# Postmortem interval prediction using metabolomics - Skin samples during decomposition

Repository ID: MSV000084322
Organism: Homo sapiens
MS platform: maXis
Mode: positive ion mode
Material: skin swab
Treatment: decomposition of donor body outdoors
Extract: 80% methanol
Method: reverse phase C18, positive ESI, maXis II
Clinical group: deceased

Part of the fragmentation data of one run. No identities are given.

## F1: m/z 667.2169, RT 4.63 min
580.3702 10,
354.0935 15,
353.2217 15,
353.0925 100,
351.2115 15,
351.1748 31,
338.1449 9,
338.0795 10,
337.1046 77,
325.1458 13

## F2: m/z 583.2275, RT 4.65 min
567.2952 57,
524.2251 71,
523.2492 80,
523.2072 100,
504.2886 63,
405.1960 60,
343.0981 64,
322.1697 76,
267.1009 62,
243.1130 60

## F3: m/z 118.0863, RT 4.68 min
118.0842 100,
113.9710 15

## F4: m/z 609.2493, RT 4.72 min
609.2516 100,
549.2214 37,
489.2130 15,
429.1731 8,
387.1239 8,
337.0885 9,
305.1563 7,
295.1791 7,
185.1315 8,
150.1053 7

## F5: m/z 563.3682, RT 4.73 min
415.2328 43,
353.1755 35,
353.0973 28,
337.1092 100,
321.1797 29,
279.1875 27,
261.0901 32,
227.1266 52,
171.0861 27,
149.0621 31

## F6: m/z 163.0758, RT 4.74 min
163.0752 100,
105.0346 28

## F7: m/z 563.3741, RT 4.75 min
563.3739 100,
373.1998 10,
337.0843 17,
261.1111 10,
228.1356 11,
227.1306 12,
189.1106 11,
171.0768 11,
133.0735 10,
115.0734 21

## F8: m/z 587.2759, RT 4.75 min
584.2309 28,
527.2449 43,
467.2167 29,
365.1415 38,
349.1950 46,
344.1675 31,
338.1056 100,
337.1001 52,
287.1672 64,
227.1463 29

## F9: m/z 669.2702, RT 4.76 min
609.2752 50,
609.2285 63,
549.2404 96,
355.2439 38,
337.0963 82,
331.1682 42,
287.1661 35,
227.1382 62,
196.1084 32,
169.1043 100

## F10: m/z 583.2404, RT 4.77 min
583.2481 14,
581.3333 7,
523.2303 7,
466.2028 6,
338.1109 15,
337.1882 11,
337.1055 100,
337.0352 10,
283.1495 7,
267.1187 11

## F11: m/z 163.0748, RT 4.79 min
163.0726 100,
106.5498 2,
105.4634 2,
105.0335 62,
105.0110 8

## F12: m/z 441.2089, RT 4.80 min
439.1389 26,
365.1712 28,
263.0796 27,
233.0812 100,
193.0829 40,
180.9855 28,
175.0884 28,
173.0849 36,
163.0733 34,
149.0599 60

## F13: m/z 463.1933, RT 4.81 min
463.1906 100,
444.2788 5,
443.2609 12,
369.2057 5,
351.1867 5,
347.0968 15,
273.1499 5,
243.0759 12,
241.1399 5,
95.0891 5

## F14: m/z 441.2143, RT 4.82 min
439.2747 27,
439.1010 46,
423.1928 24,
399.0891 30,
307.1200 46,
233.0761 100,
227.1278 24,
163.0751 55,
149.0622 36,
117.0894 37

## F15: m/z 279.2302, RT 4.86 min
261.2121 52,
248.2575 72,
191.1360 57,
183.1650 52,
167.1453 56,
167.0921 65,
151.1077 49,
149.1354 80,
113.0998 100,
109.0973 61

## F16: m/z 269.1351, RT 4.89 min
269.1376 100,
267.1607 36,
251.2065 17,
251.1281 14,
235.2007 26,
194.0902 14,
163.0694 11,
159.1079 20,
149.0479 13,
141.0913 15

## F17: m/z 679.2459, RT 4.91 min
451.2359 3,
366.1379 26,
365.1364 100,
365.0413 3,
364.9029 4,
351.2137 3,
349.1714 3,
338.0949 8,
337.2321 3,
337.0985 51

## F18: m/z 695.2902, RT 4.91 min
695.2876 100,
636.2531 12,
635.2724 30,
575.2257 13,
371.2175 8,
366.1408 9,
365.1173 17,
337.1037 8,
253.1596 11,
169.0980 8

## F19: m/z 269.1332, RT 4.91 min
269.1353 100,
267.1576 8,
251.1955 15,
251.1361 9,
233.1437 8,
215.1841 9,
175.1304 8,
167.1090 10,
163.0799 8,
97.0890 11

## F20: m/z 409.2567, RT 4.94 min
407.2313 60,
391.2206 66,
390.2226 71,
277.1984 90,
247.0818 100,
237.1472 63,
223.0963 74,
217.1495 72,
193.1214 71,
114.0914 76

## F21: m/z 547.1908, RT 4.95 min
545.3636 6,
339.1412 7,
338.1009 22,
337.1007 100,
337.0480 14,
335.2076 7,
335.0916 10,
234.0875 6,
233.1261 5,
233.0759 16

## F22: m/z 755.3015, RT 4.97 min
696.2476 30,
695.2822 100,
635.2692 63,
515.2149 46,
365.1307 27,
253.1576 31,
195.1122 31,
171.1191 36,
169.1025 35,
83.0491 28

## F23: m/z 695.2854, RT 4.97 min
695.2892 100,
636.2402 22,
635.2714 16,
575.2306 29,
515.2408 16,
393.2637 17,
365.1294 18,
351.1973 22,
337.0904 18,
253.1610 19

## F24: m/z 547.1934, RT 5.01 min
527.2860 6,
338.1144 24,
338.0702 9,
337.1033 100,
337.0422 10,
308.0965 11,
307.0922 31,
261.1102 10,
234.0759 7,
233.0743 20

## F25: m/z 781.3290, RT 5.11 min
781.3192 100,
722.3235 9,
721.3116 21,
721.2553 10,
721.1948 7,
661.2886 9,
453.1536 6,
229.1257 5,
195.0955 8,
167.0872 5

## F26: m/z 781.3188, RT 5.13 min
781.3195 100,
721.3188 32,
426.1450 13,
339.1924 16,
293.1834 15,
265.1341 11,
263.1285 12,
211.1003 11,
175.1181 11,
169.0920 12

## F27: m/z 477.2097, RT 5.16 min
477.2048 100,
475.2077 56,
355.1750 28,
280.1061 24,
237.0845 36,
233.0818 42,
233.0633 29,
219.1418 22,
163.0729 69,
149.0243 23

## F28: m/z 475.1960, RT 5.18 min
459.2143 17,
415.2151 17,
335.1390 17,
189.1074 20,
165.1254 16,
163.0752 100,
163.0380 20,
117.0951 16,
111.0803 29,
109.0058 18

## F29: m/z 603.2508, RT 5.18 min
589.2565 17,
443.2585 15,
394.2335 16,
366.1311 33,
365.1339 100,
337.1821 16,
331.2147 24,
326.1695 16,
261.1022 54,
125.0986 22

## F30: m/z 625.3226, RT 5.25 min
625.3283 100,
623.0342 29,
622.0398 61,
357.1098 20,
341.1500 20,
337.1992 23,
337.1020 26,
335.2110 23,
311.1275 25,
245.1429 21

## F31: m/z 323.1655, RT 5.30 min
323.1656 32,
321.2063 17,
321.1075 100,
321.0079 18,
305.1952 15,
291.1035 16,
265.1844 16,
250.0919 16,
167.0278 22,
149.1272 16

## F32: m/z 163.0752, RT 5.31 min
163.0723 100,
144.9791 2,
105.9278 7,
105.0362 27,
104.9911 3

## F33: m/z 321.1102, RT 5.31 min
321.1109 100,
319.3082 76,
319.1806 22,
260.1188 15,
249.1104 22,
245.0384 17,
207.1025 21,
189.1626 15,
165.0868 19,
151.0643 18

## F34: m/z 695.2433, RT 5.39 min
695.2340 10,
693.3345 9,
453.2632 8,
382.1376 9,
381.1300 40,
380.1191 27,
379.1188 100,
338.1092 10,
337.1048 50,
249.0654 8

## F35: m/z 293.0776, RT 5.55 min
291.1914 18,
291.1069 14,
277.2237 22,
276.1686 13,
275.1895 16,
251.1953 17,
197.0173 17,
189.1657 14,
149.0609 100,
141.1330 18

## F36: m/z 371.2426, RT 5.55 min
371.2420 100,
319.1077 17,
292.1842 18,
197.1722 17,
193.0797 18,
179.0804 26,
153.1204 18,
149.0528 18,
125.0889 19,
97.0977 21

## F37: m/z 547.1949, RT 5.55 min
545.3375 4,
545.2895 6,
339.2347 3,
339.1195 6,
338.1132 34,
337.2297 4,
337.1060 100,
264.1084 3,
240.0270 3,
233.0728 18

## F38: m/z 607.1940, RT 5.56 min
448.2567 10,
365.1241 12,
339.2408 12,
338.1047 22,
337.2378 15,
337.1009 100,
293.1400 12,
261.1088 9,
239.2139 9,
211.0997 17

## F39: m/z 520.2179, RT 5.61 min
391.2180 27,
337.1067 58,
314.1778 27,
294.1057 28,
293.1020 56,
267.1158 27,
261.1111 30,
184.0750 34,
149.0595 100,
133.0137 30

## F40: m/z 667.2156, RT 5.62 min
665.3344 7,
355.2824 7,
354.0892 6,
353.1566 13,
353.0653 10,
352.1633 5,
351.1702 9,
338.1046 40,
337.1031 100,
149.0581 9

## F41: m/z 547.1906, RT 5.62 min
545.1504 5,
510.2484 3,
487.0915 3,
339.0981 3,
338.1093 15,
337.1033 100,
337.0225 6,
235.0348 3,
233.0747 16,
163.0777 3

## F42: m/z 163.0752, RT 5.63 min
163.0788 100,
106.0390 13,
105.0367 45,
105.0237 32

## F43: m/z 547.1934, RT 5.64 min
547.1942 5,
545.3040 4,
545.1827 21,
359.1177 3,
338.2368 7,
338.1086 20,
337.2269 8,
337.1027 100,
234.0861 3,
233.0789 20

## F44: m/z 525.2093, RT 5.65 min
525.2084 100,
403.1677 7,
367.1519 6,
305.0992 13,
270.0430 6,
261.1072 17,
213.1037 6,
211.1020 8,
149.0593 15,
105.0351 10

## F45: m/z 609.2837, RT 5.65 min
592.2811 46,
591.2717 55,
573.2702 52,
573.2007 36,
397.1013 37,
337.1016 100,
295.1229 38,
223.0921 39,
221.1111 40,
211.0737 44

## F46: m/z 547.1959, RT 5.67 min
545.3669 3,
545.2108 6,
545.1585 8,
339.1181 7,
338.1116 28,
337.1034 100,
337.0258 4,
234.0801 4,
233.0784 12,
147.0178 4

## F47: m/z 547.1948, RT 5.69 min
545.3533 8,
339.0658 4,
338.1032 20,
337.1036 100,
337.0522 11,
337.0283 6,
294.1228 3,
233.0742 10,
149.0639 5,
83.0496 3

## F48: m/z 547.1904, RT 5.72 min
545.3597 8,
430.1946 5,
356.2169 4,
339.1081 8,
338.0821 17,
337.1019 100,
336.9641 4,
233.0769 13,
220.1167 4,
169.1105 4

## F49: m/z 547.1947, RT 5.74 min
545.1807 5,
339.1149 5,
338.1021 27,
337.1053 100,
337.0368 7,
255.2232 6,
233.1891 6,
233.0764 20,
215.1336 5,
149.0628 5

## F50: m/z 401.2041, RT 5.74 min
401.2050 100,
399.2971 52,
399.2424 27,
372.2525 17,
303.2090 18,
288.1252 15,
271.0670 21,
197.0043 17,
163.0763 15,
149.0515 23

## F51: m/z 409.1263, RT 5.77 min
409.1237 100,
349.1730 7,
339.2073 7,
329.1930 7,
263.1585 10,
253.1944 8,
245.1504 9,
203.1915 8,
151.1138 9,
112.0901 8

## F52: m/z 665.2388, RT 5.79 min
663.4164 38,
399.0873 12,
367.1682 11,
352.1302 10,
352.0992 10,
351.1859 12,
351.1170 71,
351.0724 18,
338.1170 16,
337.1029 100

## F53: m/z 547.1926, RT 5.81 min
545.3599 7,
511.3176 6,
338.1030 39,
338.0494 7,
337.1003 100,
337.0357 8,
317.1764 6,
234.0808 6,
233.0816 13,
233.0616 6

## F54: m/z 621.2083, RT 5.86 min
618.2796 5,
385.6744 4,
339.1199 5,
338.1094 16,
337.1024 100,
337.0216 4,
307.2289 7,
254.9249 3,
180.1153 3,
149.0548 6

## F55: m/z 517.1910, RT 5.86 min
515.3630 36,
379.0835 29,
261.1040 34,
260.1377 25,
233.0832 100,
206.1115 30,
200.1213 27,
178.1299 31,
149.0663 34,
109.0966 38

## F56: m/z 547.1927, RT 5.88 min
545.3795 5,
545.3258 6,
545.2717 5,
339.1132 6,
338.1149 16,
338.0663 7,
337.1017 100,
337.0412 9,
261.0990 8,
233.0807 22

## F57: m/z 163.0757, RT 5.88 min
163.0723 100,
145.0612 8,
145.0314 6,
105.0338 52,
104.9896 7

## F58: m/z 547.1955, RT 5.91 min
339.1093 7,
338.1020 38,
337.1050 100,
305.1390 5,
233.0723 17,
175.0742 6,
133.0910 10,
133.0712 5,
125.0644 5,
85.1007 7

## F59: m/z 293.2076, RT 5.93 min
293.2070 100,
291.2678 13,
285.0344 12,
277.1539 13,
241.1777 15,
196.9987 13,
131.0870 16,
123.0847 13,
122.1053 14,
111.0727 17

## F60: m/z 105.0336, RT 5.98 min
105.2545 2,
105.1753 1,
105.0336 100,
105.0104 16

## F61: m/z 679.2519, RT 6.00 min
677.3857 2,
367.1455 5,
366.1370 18,
365.1329 100,
365.0374 4,
339.1124 3,
338.1065 23,
338.0413 2,
337.1030 95,
337.0293 6

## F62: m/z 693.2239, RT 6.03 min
691.4497 4,
508.2679 4,
380.1198 11,
379.1125 21,
338.1025 22,
338.0504 5,
337.1005 100,
227.1217 5,
168.0874 5,
163.0735 13

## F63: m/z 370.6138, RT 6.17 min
368.1431 13,
295.0130 7,
254.0045 6,
211.1764 6,
167.1480 7,
164.0790 17,
163.0729 100,
106.0348 14,
105.0331 89,
99.0822 8

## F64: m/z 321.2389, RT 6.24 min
321.2377 100,
303.2245 21,
264.2335 10,
263.2404 24,
248.2332 10,
225.1679 17,
221.2175 12,
189.1495 11,
187.1143 13,
125.0838 13

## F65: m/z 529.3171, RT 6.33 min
518.3184 20,
513.3562 21,
291.2284 35,
233.0686 85,
227.1226 21,
221.1278 19,
177.1132 41,
165.0798 33,
133.0871 100,
121.0592 36

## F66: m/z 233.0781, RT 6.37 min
233.0800 100,
217.1904 10,
217.1122 7,
137.1346 6,
121.0962 5

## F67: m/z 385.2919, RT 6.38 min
385.2878 100,
383.2922 11,
371.2302 10,
360.2157 13,
309.1724 22,
245.2191 10,
139.1459 12,
133.1070 10,
121.1005 15,
85.0994 13

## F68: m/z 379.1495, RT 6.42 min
379.1463 100,
363.3046 6,
363.2508 6,
276.2307 8,
257.1149 6,
215.0012 6,
201.1664 7,
199.0822 7,
194.0211 6,
119.0793 6

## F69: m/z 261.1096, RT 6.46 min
261.1065 100,
245.1082 6,
242.1536 6,
233.2322 8,
175.1436 7

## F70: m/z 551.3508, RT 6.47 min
551.3519 100,
465.2480 5,
371.2288 6,
338.1024 5,
337.1139 5,
227.1220 5,
175.1117 5,
139.1476 5,
111.1176 7,
89.0644 9

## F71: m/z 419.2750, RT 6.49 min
419.2739 100,
371.2074 5,
327.1309 4,
239.1467 4,
164.0807 10,
163.0762 65,
133.0943 4,
123.1201 5,
105.0337 7,
97.1016 4

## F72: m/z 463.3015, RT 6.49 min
463.2986 100,
283.1694 11,
271.2525 6,
265.1673 6,
163.0702 8,
163.0429 6,
144.0625 6,
133.0869 19,
89.0546 11,
85.1007 13

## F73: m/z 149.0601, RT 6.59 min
149.0596 100,
105.0282 9

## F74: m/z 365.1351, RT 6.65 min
365.1348 100,
363.2856 14,
347.2038 3,
196.0842 3,
195.1187 7,
177.1084 8,
133.0834 7,
127.1508 5,
90.0395 3,
89.0591 3

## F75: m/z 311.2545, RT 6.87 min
311.2534 100,
309.7002 8,
299.1863 5,
293.2156 11,
293.1842 5,
259.2496 6,
191.1847 6,
189.1548 4,
169.1227 5,
167.1018 6

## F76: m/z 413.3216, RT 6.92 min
413.3174 100,
411.2545 5,
397.3736 6,
395.3676 8,
269.2232 9,
220.1720 4,
197.0593 5,
185.1381 5,
105.0561 4,
98.9859 6

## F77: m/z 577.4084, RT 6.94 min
577.4098 12,
575.4101 100,
415.3566 3,
399.3433 3,
398.3513 11,
397.3452 44,
366.1364 2,
365.1352 6,
337.1064 4,
261.1049 2

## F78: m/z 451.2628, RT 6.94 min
451.2678 100,
449.2327 18,
435.3633 9,
415.3218 11,
246.0856 9,
243.1836 10,
243.1561 12,
233.1531 8,
187.0896 9,
177.1181 9

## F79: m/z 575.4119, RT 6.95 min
575.4099 100,
398.3466 2,
397.3455 10,
393.3538 1,
366.1331 2,
365.1381 12,
337.0994 5,
261.1087 3,
233.0847 2,
137.1133 1

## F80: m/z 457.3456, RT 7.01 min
457.3510 100,
455.3632 3,
439.3244 4,
285.2404 3,
241.1320 3,
231.1439 3,
211.1420 3,
157.1016 3,
141.0906 3,
105.0306 4

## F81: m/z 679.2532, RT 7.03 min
677.4775 38,
677.3784 2,
677.3369 3,
367.1257 4,
366.1400 13,
366.0727 2,
365.1346 100,
338.1087 13,
337.1021 40,
195.0991 2

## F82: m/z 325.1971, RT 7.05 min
325.2015 100,
320.8744 8,
305.2733 10,
289.2463 12,
277.0674 8,
269.1370 9,
269.1136 7,
255.1082 12,
149.0914 13,
111.0817 10

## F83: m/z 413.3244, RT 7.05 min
413.3187 100,
411.3794 5,
411.3426 5,
395.3601 8,
233.0898 10,
175.0588 4,
135.1107 4,
125.1307 4,
111.1158 4,
105.0383 6

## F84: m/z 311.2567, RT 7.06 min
292.2084 84,
227.2049 100,
200.1741 79,
199.0861 75,
192.1717 94,
167.1472 88,
143.1095 75,
125.0986 79,
109.0803 90,
97.0936 84

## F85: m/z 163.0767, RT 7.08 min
106.0392 15,
105.0330 100

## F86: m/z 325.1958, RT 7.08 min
325.1920 100,
323.2445 3,
323.2076 4,
309.1895 3,
304.1207 2,
289.2398 2,
267.2656 3,
185.0862 3,
167.9966 3,
164.9107 2

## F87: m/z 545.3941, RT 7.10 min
545.4009 100,
543.3898 4,
338.1146 4,
338.0941 4,
337.1031 21,
233.0777 10,
175.1272 6,
118.0894 5,
117.0970 4,
93.0760 4

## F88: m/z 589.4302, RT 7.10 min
589.4288 100,
587.4053 15,
471.2216 8,
425.3438 13,
409.3452 11,
341.1597 9,
309.1700 8,
272.2547 7,
143.0508 7,
133.0866 11

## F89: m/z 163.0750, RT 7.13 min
163.0753 100,
105.0338 66

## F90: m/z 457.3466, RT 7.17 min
457.3444 100,
455.3705 8,
455.3307 10,
439.3263 7,
325.2750 21,
271.0796 12,
245.2234 13,
231.0290 9,
170.0960 7,
95.0883 10

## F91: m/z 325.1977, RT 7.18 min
325.1980 100,
303.2173 5,
303.0881 6,
291.2769 5,
291.2449 8,
268.2600 4,
245.2383 7,
199.1665 4,
106.0302 5,
97.1042 7

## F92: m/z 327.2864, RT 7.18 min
327.2835 38,
325.2625 44,
325.1996 100,
325.1462 30,
309.2579 21,
274.2531 23,
191.1761 23,
179.1428 35,
109.1024 21,
109.0638 23

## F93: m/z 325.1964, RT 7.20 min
325.1940 100,
323.1758 8,
264.0823 7,
263.2751 7,
225.1886 6,
211.0895 7,
207.2214 7,
197.2016 9,
184.2188 8,
111.1196 7

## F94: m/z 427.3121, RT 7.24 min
427.3139 100,
411.3416 12,
384.2071 9,
381.3001 17,
323.2249 9,
221.1872 9,
182.9895 9,
163.1501 8,
162.0959 9,
137.0995 9

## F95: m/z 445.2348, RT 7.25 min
443.3435 100,
410.3296 20,
401.3235 23,
397.2991 21,
389.1675 47,
353.1833 17,
315.0912 22,
287.2074 28,
234.0897 24,
98.0597 16

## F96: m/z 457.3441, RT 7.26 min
457.3499 100,
455.3336 16,
439.3618 14,
421.3097 16,
395.3261 24,
271.0751 13,
217.1951 13,
203.1842 14,
191.1828 19,
187.1512 16

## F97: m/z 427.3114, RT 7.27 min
411.3579 98,
387.2560 46,
365.1247 39,
340.2443 58,
339.2712 100,
189.1241 40,
188.1055 39,
177.1278 40,
175.1505 44,
111.0892 40

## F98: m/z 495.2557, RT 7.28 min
495.2567 100,
493.3228 4,
448.3583 3,
439.1848 12,
431.3484 3,
383.1426 3,
217.1309 2,
163.0782 2,
133.0874 4,
101.0600 6

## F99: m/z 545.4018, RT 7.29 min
545.3980 100,
542.3575 1,
370.2337 1,
338.1106 3,
337.1055 12,
261.1075 1,
243.1621 2,
181.1536 2,
137.0583 1,
115.0726 3

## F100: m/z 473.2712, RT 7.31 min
471.3341 100,
471.2779 40,
385.0775 31,
371.1991 64,
361.2734 38,
343.1394 48,
299.2540 59,
287.0840 90,
231.0225 71,
169.0846 32
